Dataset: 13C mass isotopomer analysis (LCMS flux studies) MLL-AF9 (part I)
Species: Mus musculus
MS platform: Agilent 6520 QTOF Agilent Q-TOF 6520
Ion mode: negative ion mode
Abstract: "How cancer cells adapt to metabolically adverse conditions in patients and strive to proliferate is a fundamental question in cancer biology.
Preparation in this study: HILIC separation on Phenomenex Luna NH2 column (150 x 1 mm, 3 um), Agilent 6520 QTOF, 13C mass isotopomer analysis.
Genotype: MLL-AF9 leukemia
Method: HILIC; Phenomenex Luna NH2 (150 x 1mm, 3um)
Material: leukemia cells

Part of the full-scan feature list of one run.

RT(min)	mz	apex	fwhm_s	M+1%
31.58	804.579	1.4e3	48	-
31.60	330.079	1.6e3	174	-
31.60	832.640	1.4e3	7	-
31.65	771.575	1.7e3	75	-
31.65	729.539	1.4e3	167	-
31.70	261.056	1.5e3	27	-
31.73	728.531	2.2e3	90	-
31.73	824.597	2.0e3	57	-
31.73	601.446	1.4e3	76	-
31.73	872.676	1.3e3	78	-
31.76	260.917	1.3e3	45	-
31.78	655.548	1.3e3	25	-
31.81	599.443	3.1e3	97	41
31.81	775.562	3.0e3	120	-
31.81	677.530	2.4e3	97	-
31.81	423.092	1.4e3	68	-
31.85	345.087	3.0e3	106	-
31.86	726.537	4.1e3	129	-
31.86	639.208	1.5e3	141	-
31.86	325.183	1.4e3	22	-
31.86	347.092	1.4e3	8	-
31.86	870.614	1.3e3	82	-
31.88	388.131	1.4e3	64	-
31.88	635.494	1.3e3	131	-
31.90	774.557	5.6e3	108	-
31.90	259.919	1.6e3	18	-
31.95	702.520	2.7e3	104	-
31.98	657.566	3.4e3	137	-
31.98	444.235	1.3e3	27	-
32.00	466.149	1.8e3	5	-
32.00	776.566	1.6e3	116	48
32.00	871.680	1.6e3	66	-
32.00	765.577	1.2e3	43	-
32.01	793.553	1.3e3	20	-
32.05	727.540	2.0e3	104	-
32.06	671.465	1.3e3	75	-
32.08	195.810	1.3e3	40	-
32.08	830.593	1.3e3	58	-
32.10	259.922	1.3e3	39	-
32.15	850.647	2.4e3	170	-
32.18	331.097	1.6e3	44	-
32.20	648.469	2.9e3	119	-
32.20	663.523	1.7e3	111	-
32.20	249.974	1.5e3	58	-
32.21	688.609	1.4e3	58	-
32.21	671.609	1.3e3	46	-
32.23	271.154	1.5e3	80	-
32.25	737.533	1.9e3	118	-
32.28	388.129	1.3e3	22	-
32.28	655.557	1.3e3	9	-
32.30	688.617	1.4e3	6	-
32.33	660.548	4.8e3	114	-
32.33	824.608	1.7e3	16	-
32.35	466.147	1.9e3	18	-
32.36	293.175	1.3e3	107	-
32.40	325.182	1.4e3	13	-
32.41	443.233	2.8e3	47	-
32.43	752.547	1.8e3	78	-
32.43	802.567	1.3e3	24	-
32.46	289.059	2.3e3	123	-
32.46	326.034	2.2e3	209	-
32.46	703.521	1.8e3	107	-
32.46	865.642	1.3e3	11	-
32.48	805.987	1.6e3	64	-
32.50	154.946	2.1e3	49	-
32.50	347.089	1.4e3	75	-
32.50	444.241	1.3e3	8	-
32.51	657.561	3.2e3	68	-
32.53	832.632	1.9e3	90	-
32.53	331.103	1.6e3	15	-
32.53	445.224	1.4e3	8	46
32.55	828.592	1.7e3	81	51
32.56	865.633	1.5e3	13	-
32.56	325.184	1.3e3	21	-
32.61	736.530	2.7e3	92	-
32.61	312.907	2.2e3	204	-
32.63	805.609	1.7e3	15	-
32.65	329.092	2.2e3	95	-
32.66	525.140	1.2e3	20	-
32.68	423.090	1.4e3	9	-
32.68	679.535	1.4e3	33	-
32.70	370.242	1.4e3	65	-
32.70	249.974	1.3e3	46	-
32.75	832.639	1.9e3	13	-
32.75	248.043	1.4e3	40	-
32.76	687.602	2.6e3	126	-
32.78	690.629	1.3e3	23	-
32.80	672.583	1.3e3	40	-
32.81	784.561	1.2e3	24	-
32.83	678.541	1.2e3	26	-
32.86	465.146	4.5e3	77	-
32.88	865.624	1.7e3	18	-
32.88	359.115	1.3e3	22	-
32.90	702.526	2.1e3	17	-
32.91	824.602	1.4e3	17	-
32.96	400.051	1.4e3	48	-
32.98	232.923	2.6e3	80	-
32.98	423.094	1.4e3	39	-
32.98	639.210	1.3e3	82	-
33.00	331.102	1.7e3	11	-
33.00	516.153	1.4e3	145	-
33.00	314.904	1.3e3	62	-
33.01	823.602	2.5e3	16	-
33.01	779.584	1.9e3	136	-
33.01	235.178	1.6e3	4	-
33.01	276.931	1.4e3	86	-
33.03	121.030	1.2e3	15	-
33.05	466.146	1.8e3	31	-
33.05	171.137	1.8e3	96	-
33.05	407.156	1.3e3	97	-
33.06	193.052	1.3e3	46	-
33.08	625.460	1.7e3	85	-
33.08	757.552	1.5e3	12	-
33.08	809.590	1.3e3	24	-
33.10	329.090	1.9e3	11	-
33.11	260.919	1.3e3	80	-
33.15	677.538	2.3e3	95	-
33.16	445.226	1.5e3	80	-
33.16	332.915	1.3e3	128	-
33.18	700.509	2.4e3	17	-
33.21	688.613	1.7e3	53	-
33.21	311.168	1.6e3	95	-
33.21	757.558	1.4e3	49	-
33.25	675.336	1.4e3	59	-
33.26	906.634	4.3e3	85	57
33.26	261.056	1.7e3	127	-
33.28	259.920	1.8e3	103	-
33.28	672.586	1.4e3	35	-
33.31	271.153	1.4e3	47	-
33.33	629.542	2.0e3	180	-
33.35	700.583	1.3e3	14	-
33.36	770.560	1.3e3	57	-
33.38	329.090	1.6e3	12	-
33.38	331.097	1.5e3	35	-
33.38	655.555	1.5e3	35	-
33.41	329.093	1.9e3	55	-
33.45	688.614	1.6e3	54	-
33.46	345.088	2.8e3	62	-
33.48	823.610	1.6e3	31	-
33.48	893.632	1.6e3	84	-
33.50	271.099	2.4e3	375	-
33.51	466.141	1.9e3	11	-
33.53	865.650	1.8e3	6	-
33.53	700.504	1.4e3	11	-
33.56	675.338	1.4e3	45	-
33.56	423.093	1.3e3	16	-
33.58	752.550	1.3e3	53	-
33.60	232.923	2.1e3	66	-
33.63	248.044	1.4e3	8	-
33.63	779.583	1.4e3	10	-
33.65	657.559	2.6e3	40	-
33.66	466.154	1.9e3	7	-
33.66	249.974	1.4e3	41	-
33.68	210.932	1.5e3	22	-
33.68	516.153	1.3e3	60	-
33.70	783.569	3.5e3	125	-
33.70	837.630	1.3e3	33	-
33.75	465.151	4.6e3	51	-
33.75	423.093	1.2e3	68	-
33.78	784.567	1.5e3	78	-
33.83	865.618	2.3e3	9	-
33.83	700.509	1.3e3	37	-
33.85	866.596	1.4e3	112	-
33.88	312.909	1.5e3	10	-
33.91	259.920	1.4e3	36	-
33.91	678.546	1.3e3	55	-
33.93	865.605	2.3e3	25	-
33.93	359.117	1.4e3	13	-
33.93	690.633	1.4e3	70	-
34.00	719.531	1.4e3	60	-
34.00	331.101	1.4e3	52	-
34.13	517.278	1.4e3	14	-
34.18	891.626	3.9e3	28	52
34.18	249.974	1.5e3	45	-
34.18	261.058	1.3e3	4	-
34.20	820.605	2.8e3	32	-
34.20	331.098	1.4e3	8	-
34.26	824.501	1.8e3	64	-
34.31	603.486	1.3e3	24	-
34.35	331.102	1.3e3	13	-
34.36	703.517	1.3e3	31	-
34.40	329.094	1.7e3	8	-
34.43	517.272	1.3e3	29	-
34.53	629.532	1.7e3	11	-
34.58	347.089	1.3e3	24	-
34.60	892.628	1.5e3	26	-
34.61	690.629	1.4e3	53	63
34.65	515.283	2.3e3	7	-
34.70	345.089	2.3e3	44	-
34.70	702.522	1.2e3	6	-
34.73	261.056	1.3e3	36	-
34.85	657.550	2.3e3	37	-
34.85	666.299	1.5e3	57	-
34.85	678.550	1.4e3	52	-
34.88	795.600	1.3e3	19	-
34.91	865.627	1.7e3	11	-
